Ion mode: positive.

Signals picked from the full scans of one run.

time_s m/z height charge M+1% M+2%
469 113.966 4.5e1 - - -
469 111.522 2.1e1 - - -
471 158.001 2.6e1 - - -
471 286.874 6.1e0 - - -
472 169.980 2.2e1 - - -
473 159.957 1.7e1 - - -
474 100.508 2.4e1 - - -
474 115.970 1.3e1 - - -
475 661.275 4.1e0 - - -
475 149.956 2.1e1 - - -
475 283.234 1.8e1 - - -
475 114.976 1.5e1 - - -
475 618.190 8.0e0 - - -
475 655.295 7.1e0 - - -
477 182.977 2.6e1 - - -
477 112.018 7.5e1 - - -
477 128.958 4.9e1 - - -
477 636.221 3.1e1 - - -
477 111.523 1.8e1 - - -
477 143.035 8.1e0 - - -
478 143.951 1.1e1 - - -
478 112.514 1.0e1 - - -
478 100.017 6.8e0 - - -
478 117.926 5.1e0 - - -
478 101.043 9.4e0 - - -
478 312.107 9.1e0 - - -
479 639.252 5.4e1 - - -
479 149.961 1.4e1 - - -
479 183.008 1.4e1 - - -
481 102.035 1.0e1 - - -
481 112.956 1.0e1 - - -
482 141.957 5.9e1 - - -
482 100.512 2.2e1 - - -
483 146.984 7.1e0 - - -
483 141.963 6.3e1 - - -
484 115.964 1.2e1 - - -
484 112.519 1.3e1 - - -
485 128.953 4.5e1 - - -
485 156.966 3.1e1 - - -
487 187.963 1.2e1 - - -
487 100.011 9.1e0 - - -
487 505.196 6.1e0 - - -
488 182.978 3.3e1 - - -
488 111.515 1.8e1 - - -
488 102.104 5.1e0 - - -
489 184.987 3.7e1 - - -
489 143.961 2.1e1 - - -
489 129.033 8.1e0 - - -
489 124.972 5.1e0 - - -
489 139.018 9.1e0 - - -
491 115.967 1.6e1 - - -
491 101.044 8.1e0 - - -
491 187.938 7.0e0 - - -
491 113.965 4.9e1 - - -
492 102.024 1.5e1 - - -
492 169.971 2.0e1 - - -
493 199.998 1.2e1 - - -
493 141.961 6.5e1 - - -
493 146.954 4.9e0 - - -
494 154.983 2.1e1 - - -
494 111.978 1.6e1 - - -
495 172.979 2.3e1 - - -
495 239.887 5.1e0 - - -
495 207.010 5.1e0 - - -
496 100.507 2.6e1 - - -
496 111.518 2.0e1 - - -
496 101.073 9.1e0 - - -
498 102.022 1.3e1 - - -
499 145.933 1.5e1 - - -
499 129.959 5.1e0 - - -
500 128.947 3.1e1 - - -
500 143.964 2.2e1 - - -
501 157.037 7.3e0 - - -
501 193.146 5.1e0 - - -
502 130.009 1.9e1 - - -
502 102.035 1.2e1 - - -
503 145.919 8.4e0 - - -
503 110.019 5.4e1 - - -
503 159.969 3.4e1 - - -
503 160.966 4.1e0 - - -
504 147.984 9.6e0 - - -
504 101.509 4.9e0 - - -
505 130.006 1.6e1 - - -
505 250.172 8.1e0 - - -
505 238.951 4.1e0 - - -
505 171.151 4.3e0 - - -
506 128.953 4.5e1 - - -
507 153.984 1.4e1 - - -
507 187.944 8.1e0 - - -
507 140.950 5.1e0 - - -
507 141.962 6.5e1 - - -
508 145.961 1.7e1 - - -
508 112.017 8.9e1 - - -
509 110.019 5.1e1 - - -
510 149.952 1.3e1 - - -
511 115.962 1.4e1 - - -
511 126.980 4.1e0 - - -
512 145.930 1.5e1 - - -
513 102.095 7.1e0 - - -
514 113.968 4.6e1 - - -
